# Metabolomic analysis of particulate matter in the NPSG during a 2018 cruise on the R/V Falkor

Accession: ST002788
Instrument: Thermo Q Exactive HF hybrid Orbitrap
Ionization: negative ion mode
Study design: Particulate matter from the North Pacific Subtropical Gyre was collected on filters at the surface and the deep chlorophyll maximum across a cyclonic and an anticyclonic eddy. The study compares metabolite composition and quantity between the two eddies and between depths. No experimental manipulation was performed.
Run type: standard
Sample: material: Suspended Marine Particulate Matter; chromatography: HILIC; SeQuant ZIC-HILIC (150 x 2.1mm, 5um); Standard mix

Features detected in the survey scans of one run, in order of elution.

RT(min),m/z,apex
8.36,273.135,8.1e4
8.37,149.994,1.5e5
8.37,151.039,9.8e4
8.37,172.046,9.2e4
8.37,115.039,8.6e4
8.39,65.013,5.0e5
8.39,150.066,3.8e5
8.39,131.035,3.7e5
8.39,111.055,3.4e5
8.39,138.066,3.4e5
8.39,66.009,3.1e5
8.39,61.027,2.9e5
8.39,95.024,2.2e5
8.39,108.019,1.9e5
8.39,96.056,1.4e5
8.39,225.089,1.0e5
8.39,164.082,9.9e4
8.42,136.051,4.7e5
8.42,122.035,3.3e5
8.42,133.051,2.8e5
8.42,65.997,2.2e5
8.42,61.005,1.2e5
8.43,84.008,1.6e5
8.46,78.918,1.7e5
8.48,75.008,1.8e5
8.48,105.959,8.9e4
8.51,60.957,2.3e5
8.51,61.037,1.2e5
8.51,142.962,1.1e5
8.52,134.985,8.0e4
8.52,174.940,6.8e4
8.54,76.997,1.1e5
8.55,227.340,1.9e5
8.55,198.956,1.4e5
8.55,117.003,7.9e4
8.57,60.870,4.8e5
8.60,61.027,2.7e5
8.60,135.960,7.9e4
8.61,61.017,2.8e5
8.61,128.034,2.0e5
